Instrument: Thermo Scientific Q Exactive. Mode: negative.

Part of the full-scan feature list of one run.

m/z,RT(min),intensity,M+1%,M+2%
157.051,13.24,4.9e4,-,-
175.061,13.24,4.8e4,-,-
205.072,13.24,4.4e4,-,-
281.964,13.24,4.3e4,-,-
265.011,13.24,4.2e4,-,-
97.931,13.24,4.0e4,-,-
320.004,13.24,3.9e4,-,-
304.135,13.26,2.5e5,-,-
165.019,13.26,1.5e5,-,-
194.819,13.26,1.0e5,-,-
156.028,13.26,9.1e4,-,-
221.053,13.26,7.4e4,-,-
127.040,13.26,7.1e4,-,-
127.051,13.26,6.5e4,-,-
341.986,13.26,4.9e4,-,-
300.002,13.26,4.5e4,-,-
214.039,13.26,4.5e4,-,-
282.057,13.26,4.3e4,-,-
249.987,13.26,4.2e4,-,-
282.948,13.26,3.9e4,-,-
88.998,13.26,3.8e4,-,-
259.091,13.28,2.5e5,-,-
292.017,13.28,1.5e5,-,-
222.036,13.28,1.0e5,-,-
245.997,13.28,5.6e4,-,-
166.082,13.28,3.8e4,-,-
141.056,13.28,3.5e4,-,-
203.029,13.31,1.6e5,-,-
123.989,13.33,3.9e4,-,-
104.070,13.36,1.5e5,-,-
223.985,13.36,1.2e5,-,-
74.045,13.36,7.1e4,-,-
245.076,13.38,3.8e5,-,-
159.971,13.38,6.5e4,-,-
166.036,13.38,5.9e4,-,-
129.019,13.38,5.4e4,-,-
279.000,13.38,3.5e4,-,-
203.961,13.40,5.6e4,-,-
245.967,13.40,5.1e4,-,-
202.029,13.40,4.5e4,-,-
115.004,13.40,4.2e4,-,-
202.004,13.40,3.6e4,-,-
186.038,13.43,3.8e5,-,-
278.001,13.43,3.8e5,-,-
290.119,13.43,3.2e5,-,-
129.056,13.43,3.1e5,-,-
268.042,13.43,5.4e4,-,-
267.058,13.43,5.1e4,-,-
200.023,13.43,3.8e4,-,-
191.056,13.43,3.5e4,-,-
189.013,13.45,3.7e5,-,-
104.069,13.45,2.0e5,-,-
208.020,13.45,1.7e5,-,-
144.028,13.45,1.6e5,-,-
231.982,13.45,1.1e5,-,-
126.031,13.45,1.0e5,-,-
253.042,13.45,8.4e4,-,-
275.024,13.45,6.1e4,-,-
105.032,13.45,5.6e4,-,-
320.048,13.45,5.5e4,-,-
279.998,13.45,4.6e4,-,-
144.067,13.45,4.1e4,-,-
234.976,13.48,1.4e5,-,-
214.049,13.48,1.1e5,-,-
164.895,13.48,9.7e4,-,-
158.893,13.48,8.1e4,-,-
159.993,13.48,3.6e4,-,-
290.024,13.48,3.5e4,-,-
104.002,13.50,1.4e5,-,-
188.018,13.50,7.7e4,-,-
240.871,13.52,2.2e5,-,-
162.894,13.52,2.2e5,-,-
132.982,13.52,2.0e5,-,-
103.040,13.52,2.0e5,-,-
237.871,13.52,1.6e5,-,-
160.893,13.52,1.5e5,-,-
156.895,13.52,1.5e5,-,-
316.117,13.52,1.4e5,-,-
234.872,13.52,1.4e5,-,-
159.894,13.52,1.3e5,-,-
242.873,13.52,9.1e4,-,-
236.871,13.52,8.5e4,-,-
346.056,13.52,8.2e4,-,-
239.872,13.52,8.1e4,-,-
161.894,13.52,7.9e4,-,-
300.193,13.52,5.1e4,-,-
248.013,13.52,4.2e4,-,-
271.974,13.52,3.4e4,-,-
238.870,13.55,1.5e5,-,-
90.971,13.55,1.4e5,-,-
127.015,13.55,1.3e5,-,-
242.080,13.55,8.3e4,-,-
116.035,13.55,8.2e4,-,-
102.020,13.55,5.6e4,-,-
129.050,13.55,5.0e4,-,-
171.006,13.55,4.9e4,-,-
112.999,13.55,4.0e4,-,-
204.904,13.55,3.9e4,-,-
237.953,13.57,9.2e4,-,-
130.041,13.57,7.8e4,-,-
118.927,13.60,2.4e5,-,-
132.900,13.60,6.2e4,-,-
350.861,13.60,5.1e4,-,-
284.920,13.60,3.5e4,-,-
290.894,13.60,3.5e4,-,-
196.905,13.62,1.2e5,-,-
359.125,13.62,5.1e4,-,-
116.888,13.64,1.3e5,-,-
259.023,13.74,3.5e4,-,-
161.046,13.81,4.1e5,6,-
278.982,13.81,2.3e5,8,-
87.009,13.81,2.1e5,-,-
284.099,13.81,2.1e5,-,-
260.999,13.81,1.5e5,-,-
261.059,13.81,1.1e5,-,-
298.115,13.81,1.1e5,-,-
125.024,13.81,8.9e4,-,-
215.033,13.81,8.8e4,-,-
201.038,13.81,7.9e4,-,-
99.009,13.81,7.0e4,-,-
283.030,13.81,4.4e4,-,-
263.039,13.81,4.3e4,-,-
283.042,13.81,4.0e4,-,-
97.030,13.81,3.4e4,-,-
286.178,13.84,4.3e4,-,-
237.953,13.86,3.7e4,-,-
96.977,13.88,1.8e5,-,-
130.134,13.88,6.8e4,-,-
229.094,13.91,3.4e5,-,-
415.142,13.93,2.3e5,-,-
458.192,13.93,1.1e5,-,-
471.085,13.93,6.1e4,-,-
355.154,13.93,4.2e4,-,-
228.090,13.93,4.0e4,-,-
391.123,13.93,3.5e4,-,-
291.122,13.93,3.4e4,-,-
352.146,13.96,3.0e5,-,-
435.153,13.96,1.8e5,-,-
412.168,13.96,1.6e5,-,-
335.139,13.96,1.5e5,-,-
389.126,13.96,1.3e5,-,-
375.132,13.96,7.4e4,-,-
472.208,13.96,6.1e4,-,-
495.174,13.96,5.6e4,-,-
251.076,13.96,5.3e4,-,-
311.097,13.96,5.1e4,-,-
418.150,13.96,4.5e4,-,-
106.041,13.98,1.5e5,-,-
94.951,14.08,1.1e5,-,-
106.041,14.15,3.1e5,-,-
130.135,14.15,5.7e4,-,-
107.036,14.15,5.5e4,-,-
156.999,14.18,1.0e5,-,-
121.014,14.25,6.9e4,-,-
154.941,14.30,3.5e4,-,-
130.040,14.32,5.8e4,-,-
116.035,14.35,5.3e4,-,-
313.172,14.40,1.6e5,-,-
311.169,14.42,3.4e4,-,-
156.944,14.44,5.3e4,-,-
340.925,14.44,4.5e4,-,-
95.010,14.47,1.1e5,-,-
156.999,14.47,1.0e5,-,-
116.112,14.47,3.9e4,-,-
178.984,14.47,3.7e4,-,-
141.071,14.49,8.5e4,-,-
121.014,14.54,6.3e4,-,-
121.031,14.54,5.4e4,-,-
156.999,14.57,1.0e5,-,-
258.921,14.57,4.1e4,-,-
94.951,14.59,1.1e5,-,-
140.963,14.62,8.6e4,-,-
198.954,14.66,6.9e4,-,-
121.031,14.81,4.2e4,-,-
156.999,14.84,1.0e5,-,-
144.975,14.84,6.9e4,-,-
154.940,14.84,3.8e4,-,-
196.994,14.86,2.4e5,-,-
341.178,14.86,1.1e5,-,-
96.985,14.86,6.7e4,-,-
280.958,14.93,3.8e4,-,-
313.172,14.96,1.3e5,-,-
174.955,14.96,9.1e4,-,-
336.899,14.96,4.6e4,-,-
276.932,14.96,4.4e4,-,-
173.958,14.98,1.5e5,15,-
156.999,14.98,1.0e5,-,-
121.014,14.98,6.6e4,-,-
176.984,15.01,1.3e5,-,-
208.935,15.03,2.6e5,-,-
136.892,15.03,2.1e5,-,-
116.973,15.03,8.8e4,-,-
210.932,15.03,8.4e4,-,-
135.895,15.03,6.9e4,-,-
121.014,15.06,5.6e4,-,-
232.925,15.07,1.4e5,-,-
194.940,15.07,4.9e4,-,-
95.010,15.08,1.1e5,-,-
232.979,15.11,1.7e5,-,-
155.947,15.12,7.7e4,-,-
